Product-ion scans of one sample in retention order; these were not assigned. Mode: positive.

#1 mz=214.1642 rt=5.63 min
90.905:100.00
149.943:62.65
108.914:40.45
126.928:40.21
79.025:36.60
131.932:29.37
77.009:27.32
167.954:23.71
129.049:18.30
151.938:18.30
191.149:14.43
184.956:12.37
150.972:12.12
75.029:11.34

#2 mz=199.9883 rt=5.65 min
90.950:100.00
135.948:73.34
146.961:49.80
148.979:34.74
153.960:34.38
108.960:27.03
114.976:25.88
131.977:25.49
195.001:19.69
128.940:17.37
87.948:15.06
97.972:13.90
158.968:12.74
155.014:12.35

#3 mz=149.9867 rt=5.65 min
90.905:100.00
108.914:32.13
131.936:23.07
134.979:21.72
145.015:14.48
136.970:14.03
97.011:13.57

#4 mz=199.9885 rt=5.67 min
90.950:100.00
128.953:38.87
146.958:28.56
148.979:24.00
135.946:17.43
108.958:16.86
107.950:16.00
174.986:12.29
81.014:11.15
137.956:10.57
92.951:10.28
114.947:10.28
89.944:9.43
129.981:9.43

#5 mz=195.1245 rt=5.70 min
135.044:100.00
107.052:85.16
136.047:40.62
90.066:18.75
81.066:16.02
170.980:16.02
176.982:14.84
123.093:14.45
140.140:13.28
105.046:12.11
167.945:12.11
188.920:11.72
110.912:11.33
150.980:11.33

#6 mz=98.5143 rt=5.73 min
90.949:100.00
96.011:70.70
87.007:50.54
95.017:18.05
88.955:7.74
86.013:6.07
87.122:5.92
94.013:4.70
89.939:4.10
74.938:3.95

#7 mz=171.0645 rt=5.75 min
90.906:100.00
149.943:36.55
108.918:36.16
126.930:28.47
124.930:25.39
131.929:22.69
118.915:15.77
120.026:15.38
118.970:13.84
83.087:13.46
78.991:12.70
84.964:12.70
97.009:12.70
107.957:12.70

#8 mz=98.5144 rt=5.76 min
87.007:100.00
96.012:84.28
90.949:55.86
86.008:18.37
85.010:13.83
97.011:11.74
95.015:10.80
89.114:8.71
88.956:5.11
81.936:4.54
95.969:3.60
87.047:2.27

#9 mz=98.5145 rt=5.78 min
87.006:100.00
96.011:92.53
90.949:84.03
88.956:22.68
85.002:10.05
95.014:9.28
74.957:4.64

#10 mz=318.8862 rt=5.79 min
216.868:100.00
136.954:42.72
113.964:35.60
272.857:24.60
262.870:20.39
244.861:18.44
233.870:15.86
94.042:14.56
127.889:12.62
131.973:12.30
227.856:12.30
122.018:11.98
214.892:11.98
86.035:11.00

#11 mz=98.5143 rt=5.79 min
96.012:100.00
87.006:62.01
90.951:53.27
95.013:15.31
86.008:14.11
93.011:13.51
75.002:11.73
80.943:7.95
84.006:7.16
90.891:5.76
97.009:4.37
95.958:4.17

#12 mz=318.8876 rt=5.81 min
131.977:100.00
216.865:54.54
233.872:37.38
208.854:32.32
272.857:31.81
113.966:29.30
226.895:28.27
226.855:26.27
118.945:23.23
196.938:23.23
143.932:22.73
274.855:19.70
180.897:19.19
198.853:19.19

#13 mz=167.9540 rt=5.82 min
84.962:100.00
102.978:17.58
120.981:16.09
159.970:8.91
110.914:8.66
141.069:8.66
112.957:8.42
121.972:8.42
90.944:7.43
122.040:7.18
149.025:7.18
149.063:6.68
116.966:6.43
126.975:5.44

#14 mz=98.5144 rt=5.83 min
87.007:100.00
96.011:82.67
90.949:38.11
87.072:6.45
86.007:5.50
88.955:4.70
91.949:4.56
74.954:2.95

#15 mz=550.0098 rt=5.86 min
133.972:100.00
115.962:50.24
90.948:40.21
247.935:36.52
245.939:33.08
108.960:30.03
151.981:27.49
95.011:21.00
246.919:15.14
102.979:13.23
545.964:12.85
433.946:11.96
317.942:11.71
265.944:11.45

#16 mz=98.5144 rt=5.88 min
96.011:100.00
90.951:41.80
87.006:37.11
83.925:10.45
89.939:9.37
78.000:7.75
88.007:7.21
85.998:7.03
80.949:6.12
94.010:6.12
95.013:5.58
88.957:4.86
74.953:4.32

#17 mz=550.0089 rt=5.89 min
133.972:100.00
247.933:50.59
115.962:45.19
151.983:36.43
74.936:25.00
90.949:21.88
246.924:21.63
108.960:19.95
250.912:15.99
175.992:15.75
545.956:13.94
234.961:12.02
299.922:12.02
433.945:11.30

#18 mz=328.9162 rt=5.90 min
226.892:100.00
198.898:99.17
180.885:42.43
215.902:37.82
196.904:29.83
90.949:23.95
282.884:23.54
214.895:21.85
281.891:21.42
97.972:21.01
233.908:21.01
327.144:21.01
85.105:20.59
254.892:20.17

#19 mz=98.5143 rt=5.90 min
96.011:100.00
87.007:56.64
90.950:47.14
86.010:28.64
95.013:22.47
97.013:13.29
78.003:11.40
86.077:7.43
88.954:5.70
89.952:5.70
89.967:5.06

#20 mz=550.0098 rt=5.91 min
133.972:100.00
247.933:41.89
115.961:41.41
151.981:33.98
90.950:28.10
245.940:23.45
74.935:22.49
95.011:14.67
265.943:14.67
526.992:13.61
341.934:12.26
131.980:10.62
246.923:10.23
92.948:9.94

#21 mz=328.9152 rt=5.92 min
226.896:100.00
198.900:33.79
166.949:23.36
227.898:18.65
249.907:17.31
282.885:14.95
215.908:12.61
180.892:11.93
202.966:10.59
219.878:10.25
118.949:9.92
224.897:9.08
131.976:8.23
172.992:8.07

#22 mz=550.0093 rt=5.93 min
133.972:100.00
90.948:84.13
247.934:67.97
115.961:47.27
95.011:45.36
74.936:41.50
151.983:34.45
108.958:31.57
321.931:28.52
131.976:26.93
185.951:26.61
265.943:24.52
250.918:20.68
92.945:18.43

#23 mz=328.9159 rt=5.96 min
226.895:100.00
198.897:29.76
215.900:24.39
180.891:22.60
208.881:22.14
214.893:21.03
224.899:19.02
190.875:18.12
118.944:15.88
101.981:12.98
225.896:12.52
188.879:12.08
100.945:11.41
202.968:10.52

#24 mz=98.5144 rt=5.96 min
96.012:100.00
87.006:82.96
90.950:35.96
84.006:14.04
95.014:9.31
74.999:6.30
88.009:5.01
76.003:4.87
86.008:4.73

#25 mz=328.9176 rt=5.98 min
226.894:100.00
208.885:49.19
215.903:49.19
198.896:34.13
184.960:33.33
212.906:33.33
194.943:26.98
202.976:26.20
212.955:25.00
214.894:25.00
180.895:21.83
179.883:20.63
200.872:18.65
276.871:17.46

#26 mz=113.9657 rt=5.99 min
90.950:100.00
108.961:53.71
100.945:10.17
113.966:2.22

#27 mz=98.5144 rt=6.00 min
90.951:100.00
96.011:79.39
87.006:69.92
95.014:30.30
86.008:16.83
84.004:16.64
87.064:10.69
78.001:9.90
87.094:8.32
90.051:4.75
88.952:3.56

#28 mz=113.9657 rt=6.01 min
90.950:100.00
108.961:61.62
100.946:14.07
89.953:2.14
91.950:2.11

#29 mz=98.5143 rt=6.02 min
96.012:100.00
90.950:59.72
87.005:40.28
75.001:16.28
86.010:12.96
95.012:11.56
94.009:8.40
97.009:8.40
84.004:7.88
88.958:6.30
89.943:6.13
93.954:6.13
93.010:5.08

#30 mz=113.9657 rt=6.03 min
90.950:100.00
108.960:48.56
100.945:12.95
113.966:3.98

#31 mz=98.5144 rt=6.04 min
87.007:100.00
96.012:93.55
90.949:59.47
88.955:20.40
86.008:17.16
93.009:12.94
84.005:11.44
74.955:11.19
85.005:9.70
90.065:2.74
95.013:2.74

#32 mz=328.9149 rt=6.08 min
226.895:100.00
180.892:42.97
208.887:39.33
282.883:38.01
198.902:34.38
254.888:17.19
136.960:16.15
187.101:16.15
219.878:15.88
108.958:15.62
227.898:14.84
140.999:13.81
224.895:13.81
107.068:12.50

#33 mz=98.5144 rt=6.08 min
87.006:100.00
96.013:89.31
90.951:69.14
93.009:14.99
95.016:14.14
88.954:13.28
84.005:12.21
88.006:9.21
76.001:8.56

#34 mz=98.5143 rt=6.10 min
96.010:100.00
87.006:88.87
90.949:37.16
91.952:8.51
84.055:6.84
88.955:6.00
93.013:4.80
85.946:4.56
94.012:4.44
86.009:3.96
74.957:3.72
97.011:2.28

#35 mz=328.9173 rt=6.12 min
226.894:100.00
208.884:40.06
198.898:38.96
282.885:33.79
180.889:19.35
218.874:17.16
196.903:15.26
215.901:13.89
324.836:13.62
214.902:13.35
176.972:12.81
244.947:12.54
224.877:11.99
241.881:11.72

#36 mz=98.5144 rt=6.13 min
96.011:100.00
87.007:72.22
90.949:47.29
91.952:14.26
75.997:9.93
95.016:9.03
75.000:6.86
85.004:6.32
74.953:5.78

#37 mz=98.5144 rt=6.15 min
96.012:100.00
87.008:80.66
90.950:41.94
86.976:8.73
78.023:8.22
94.006:7.88
86.009:5.65
74.999:4.62
84.998:4.28

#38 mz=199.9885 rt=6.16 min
90.949:100.00
108.961:48.02
153.955:41.80
128.952:37.28
135.948:29.66
146.966:23.17
125.960:20.06
158.965:19.78
142.971:16.38
148.983:14.40
167.096:13.84
157.010:12.43
177.955:11.58
124.994:11.02

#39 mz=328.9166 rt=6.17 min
226.893:100.00
198.900:58.01
282.891:44.43
208.880:41.31
90.950:27.08
184.955:24.66
180.889:22.91
190.872:20.84
189.170:16.32
181.879:15.97
200.061:14.93
224.895:14.93
227.900:14.93
150.970:14.59

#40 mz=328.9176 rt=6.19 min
226.895:100.00
198.901:27.78
282.881:25.10
224.900:21.46
215.902:20.50
254.889:16.09
184.960:13.60
200.867:12.45
108.960:11.88
150.966:11.88
214.898:11.88
190.876:11.69
136.953:11.49
206.882:11.49

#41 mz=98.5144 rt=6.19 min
96.012:100.00
90.950:93.02
87.006:59.67
84.009:17.48
88.950:13.28
95.017:12.82
94.014:12.35
78.000:9.79
86.009:9.56
74.953:7.69
91.954:6.52
85.011:6.06

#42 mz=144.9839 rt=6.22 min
121.968:100.00
122.020:15.56
131.961:12.68
78.997:5.91
110.007:5.62
144.983:5.33
111.013:4.75
98.953:4.32
137.009:3.89
121.947:3.46
123.974:3.46
123.920:2.16

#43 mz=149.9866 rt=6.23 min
90.906:100.00
108.914:16.24
131.930:15.94
86.007:14.21
85.948:11.88
113.965:10.44
90.948:9.86
144.936:8.98
80.931:8.40
80.994:8.40
114.969:6.96
134.976:5.51

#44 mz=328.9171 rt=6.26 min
226.896:100.00
198.902:34.40
215.906:25.98
282.887:25.05
208.883:24.38
180.892:18.68
190.873:15.94
154.967:14.36
227.893:13.44
228.900:13.21
196.888:12.52
216.884:12.07
224.901:11.61
124.095:11.39

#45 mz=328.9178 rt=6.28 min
226.895:100.00
198.899:72.75
208.886:38.99
90.949:33.33
136.955:30.27
214.897:28.54
282.890:22.66
190.879:18.08
231.903:16.77
264.870:16.77
180.891:15.69
225.900:13.29
108.960:11.55
196.891:11.55

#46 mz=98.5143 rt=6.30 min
96.012:100.00
87.006:83.69
90.950:35.79
93.010:11.69
95.012:6.49
86.939:5.63
81.938:5.05

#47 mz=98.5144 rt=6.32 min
96.012:100.00
87.007:95.46
90.949:52.34
86.007:11.04
86.986:6.51
74.954:4.24
95.016:4.08
96.125:3.18
89.953:2.87
88.955:2.57
88.901:2.12

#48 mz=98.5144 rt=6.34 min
87.006:100.00
96.012:97.36
90.949:61.57
95.014:12.60
86.010:7.78
88.954:6.53
94.008:5.29
74.998:3.89
84.949:3.89
91.947:3.89
95.101:3.42
96.863:2.33

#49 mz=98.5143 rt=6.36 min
96.012:100.00
87.007:93.26
90.949:40.06
95.014:14.40
88.953:5.35
97.001:5.21
93.011:5.08
74.955:4.25
86.007:4.25
92.007:4.11
92.953:3.70

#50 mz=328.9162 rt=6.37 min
226.896:100.00
208.883:42.38
198.905:39.11
254.889:37.94
215.904:33.96
90.950:27.39
206.892:22.95
224.895:21.31
190.874:20.14
214.896:17.57
136.955:16.86
282.879:15.69
283.885:12.88
151.944:12.18

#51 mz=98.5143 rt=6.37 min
96.010:100.00
87.007:81.84
90.950:73.83
88.954:18.96
95.015:16.97
93.008:12.77
78.000:9.38
81.068:7.18
84.005:5.39

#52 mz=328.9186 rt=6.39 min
226.896:100.00
198.901:30.57
190.875:22.12
215.903:21.14
282.886:20.97
131.976:11.71
184.960:11.06
208.883:10.89
227.891:9.27
264.864:9.27
305.899:9.27
214.893:8.78
180.883:8.45
84.977:8.29

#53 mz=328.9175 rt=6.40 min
226.895:100.00
198.900:38.18
214.896:30.81
215.905:25.27
213.887:25.10
202.964:24.35
254.890:22.51
180.892:21.40
282.887:20.10
197.894:13.84
90.953:12.36
224.899:11.62
178.900:10.70
202.878:10.70

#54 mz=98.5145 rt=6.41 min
96.012:100.00
87.006:65.72
90.949:58.50
88.953:10.08
84.008:6.77
91.952:6.46
97.012:5.56
86.009:4.51

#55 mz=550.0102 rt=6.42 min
133.973:100.00
151.983:57.47
247.935:56.35
90.950:56.25
115.962:41.38
248.920:16.72
113.965:16.10
265.944:15.80
108.959:14.78
74.936:14.48
526.996:14.17
321.932:13.66
95.012:13.56
246.922:12.95

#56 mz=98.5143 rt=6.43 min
90.950:100.00
87.006:66.36
96.011:47.51
95.013:13.84
92.997:8.65
92.955:7.89
81.937:7.12
78.000:6.15
84.953:6.15
82.997:3.85
96.120:3.08
93.934:2.31

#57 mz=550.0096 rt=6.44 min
133.972:100.00
90.950:61.72
246.923:39.87
247.932:37.79
151.981:36.69
526.995:33.96
115.963:31.10
95.011:25.83
108.958:23.29
245.939:22.01
250.914:18.98
74.935:18.35
248.909:18.02
131.978:16.91

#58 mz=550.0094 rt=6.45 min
133.972:100.00
90.950:58.30
115.963:45.97
247.935:41.04
250.913:31.81
151.983:29.49
246.922:24.80
526.997:21.56
95.012:20.78
265.945:20.13
108.960:19.35
453.948:18.44
321.923:18.31
74.934:16.37

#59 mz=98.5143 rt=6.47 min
96.013:100.00
87.007:65.72
90.949:64.26
85.006:7.89
88.944:6.96
95.016:5.26
86.010:3.94
89.968:3.28
97.002:2.37
95.128:2.10

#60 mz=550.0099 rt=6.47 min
133.972:100.00
90.950:76.32
526.993:50.29
115.962:49.71
151.982:48.80
245.938:37.06
247.936:32.30
95.014:30.35
131.977:30.20
321.931:30.05
74.935:29.17
134.979:19.95
265.947:17.11
92.945:16.08

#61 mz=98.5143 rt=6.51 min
96.012:100.00
87.007:53.76
90.953:36.23
85.004:7.36
81.073:7.21
75.998:6.92
94.032:6.77
74.956:5.89
78.002:5.89
95.014:5.74
83.936:4.12
88.954:3.83

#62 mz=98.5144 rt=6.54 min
96.011:100.00
90.949:35.25
87.008:33.91
86.008:7.62
88.009:5.53
95.013:4.91
97.012:4.54
86.028:2.58

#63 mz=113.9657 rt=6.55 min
90.950:100.00
108.960:48.83
100.945:13.45
113.966:4.53

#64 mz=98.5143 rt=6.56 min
87.006:100.00
90.950:84.08
96.011:51.86
84.002:14.47
86.012:10.74
89.949:7.44
74.958:7.23
74.999:6.82
88.954:5.99
84.946:5.17

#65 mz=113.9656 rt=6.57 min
90.950:100.00
108.960:46.14
100.945:12.92
113.966:4.76

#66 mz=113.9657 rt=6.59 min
90.950:100.00
108.960:42.87
100.946:13.92
113.967:5.31
91.004:3.02

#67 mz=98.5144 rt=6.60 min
96.011:100.00
90.950:57.86
87.006:43.70
86.009:9.20
93.011:8.59
94.011:4.84
78.002:4.60
97.011:3.99
74.956:3.39
91.956:3.15

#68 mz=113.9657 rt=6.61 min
90.950:100.00
108.960:54.00
100.944:12.77
113.967:3.16
91.953:2.17

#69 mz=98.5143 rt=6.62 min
90.950:100.00
96.011:95.31
87.007:74.41
88.953:9.19
89.123:8.20
94.014:6.79
93.010:5.09
92.953:2.40

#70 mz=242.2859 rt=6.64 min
242.287:100.00
88.969:18.54
146.070:15.72
115.977:15.32
100.946:14.51
155.010:14.51
237.053:14.51
90.949:13.71
102.890:13.71
95.052:13.31
133.954:13.31
129.052:12.90
178.979:12.10
81.045:11.69

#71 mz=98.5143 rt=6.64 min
96.012:100.00
90.950:47.83
87.006:37.74
95.014:16.87
96.859:4.37
85.005:4.13
83.998:3.88
94.011:3.88
86.008:3.52
76.000:3.40
87.952:3.16
88.949:3.16
80.995:2.31

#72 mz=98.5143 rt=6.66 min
96.012:100.00
87.006:59.33
90.949:29.32
86.008:18.87
88.957:12.52
81.917:7.03
86.964:6.69
94.005:6.17
95.013:6.00
88.007:5.15
87.088:2.75
87.880:2.40

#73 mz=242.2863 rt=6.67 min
242.288:100.00
150.985:12.54
132.967:9.00
149.040:7.37
85.105:6.79
145.050:6.20
113.019:6.05
148.064:5.90
81.036:5.75
158.953:5.31
100.943:4.87
130.049:4.87
144.937:4.87
198.104:4.57

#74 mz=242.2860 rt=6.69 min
242.287:100.00
133.991:25.32
89.967:22.36
132.960:22.36
131.061:20.68
164.998:18.98
173.031:16.46
102.039:14.34
147.041:13.50
166.932:13.50
108.955:13.09
130.045:13.09
190.877:11.82
160.969:11.40

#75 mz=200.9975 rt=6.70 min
90.950:100.00
108.961:46.12
125.962:33.45
131.976:30.96
153.957:27.56
117.940:21.36
146.961:19.81
133.973:15.78
149.985:15.78
132.978:15.17
106.979:13.00
114.948:11.77
123.948:11.77
159.076:11.46

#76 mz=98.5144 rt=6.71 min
96.013:100.00
87.006:99.32
90.950:85.40
86.009:15.45
76.001:9.84
93.017:8.49
87.065:7.81
94.009:6.96
78.000:5.94
74.956:4.41
88.955:4.41
96.098:2.89
91.953:2.55

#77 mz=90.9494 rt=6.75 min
90.949:100.00
87.005:18.12
88.027:16.54
85.005:14.97

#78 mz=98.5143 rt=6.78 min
96.012:100.00
87.007:85.74
90.950:81.40
93.009:17.36
86.013:9.92
78.001:7.29
74.998:6.82
89.966:6.82
97.014:6.82
82.945:6.67
92.949:6.51
94.011:5.58
91.950:5.43
77.004:4.96

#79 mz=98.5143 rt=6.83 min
87.006:100.00
96.011:93.26
90.951:61.62
86.009:9.60
90.930:6.73
78.002:6.30
84.004:5.87
89.951:3.30

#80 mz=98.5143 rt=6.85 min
96.012:100.00
87.007:45.17
90.951:27.37
95.015:9.81
85.005:6.35
84.006:5.28
78.029:4.29
86.008:2.72
94.970:2.47

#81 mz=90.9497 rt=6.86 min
87.005:100.00
76.002:94.74
85.005:92.11
74.936:81.58

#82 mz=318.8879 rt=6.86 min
216.867:100.00
90.950:36.89
244.861:36.89
254.844:32.20
272.862:29.35
246.864:28.32
226.849:24.67
198.855:23.38
218.866:22.08
97.974:20.00
131.977:19.23
113.965:18.70
233.866:16.88
200.858:13.50

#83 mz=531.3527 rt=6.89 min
531.356:100.00
254.880:16.32
443.801:16.32
412.355:13.99
445.071:13.12
332.826:11.95
88.044:11.66
131.969:11.66
469.070:11.66
179.882:11.37
292.313:11.37
238.891:11.08
414.727:11.08
88.969:10.78

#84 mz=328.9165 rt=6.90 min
226.895:100.00
282.883:31.71
208.882:28.81
215.906:22.01
198.901:21.19
180.888:20.87
200.870:15.05
178.896:12.62
209.886:11.33
264.876:10.36
190.880:10.03
224.902:9.87
125.075:9.71
214.898:8.90

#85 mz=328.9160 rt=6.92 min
226.894:100.00
198.900:61.04
282.884:36.40
215.900:30.08
208.886:24.78
190.878:21.19
218.884:17.60
231.907:16.06
214.898:14.36
224.899:14.36
264.874:13.33
200.867:12.65
182.965:11.45
254.887:11.28

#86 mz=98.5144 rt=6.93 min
96.011:100.00
87.006:87.11
90.949:41.46
95.015:21.81
88.954:12.92
87.066:8.73
86.011:8.54
84.005:6.54
92.006:6.54
78.000:6.00

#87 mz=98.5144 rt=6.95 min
96.012:100.00
87.008:82.32
90.951:53.37
95.014:19.90
86.008:12.01
91.950:9.44
80.977:6.17
85.921:2.40

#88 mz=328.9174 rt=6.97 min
226.896:100.00
180.890:34.03
215.901:24.96
190.873:22.61
264.879:21.42
198.901:17.87
282.886:16.82
214.890:16.03
225.903:12.74
208.886:11.43
201.867:10.77
228.897:10.51
199.893:9.59
136.960:9.20

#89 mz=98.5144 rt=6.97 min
96.012:100.00
87.006:78.12
90.950:70.65
94.010:11.71
84.005:11.15
78.001:9.17
85.000:5.64
84.948:5.36
95.013:4.65
86.899:4.51
88.953:4.09

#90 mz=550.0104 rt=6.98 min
133.973:100.00
115.962:70.21
151.983:66.41
90.949:58.15
247.933:52.64
108.961:34.38
113.966:27.42
74.934:25.32
175.991:24.01
92.946:20.08
526.996:19.17
95.012:18.37
250.908:15.36
248.918:14.70

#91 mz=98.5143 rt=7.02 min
87.006:100.00
96.011:80.18
90.950:78.37
95.014:9.09
89.886:8.50
93.011:6.71
96.088:5.07
86.009:4.47
96.040:2.98

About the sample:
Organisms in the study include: Mus musculus, Trypanosoma cruzi
Instrument: maXis
Preparation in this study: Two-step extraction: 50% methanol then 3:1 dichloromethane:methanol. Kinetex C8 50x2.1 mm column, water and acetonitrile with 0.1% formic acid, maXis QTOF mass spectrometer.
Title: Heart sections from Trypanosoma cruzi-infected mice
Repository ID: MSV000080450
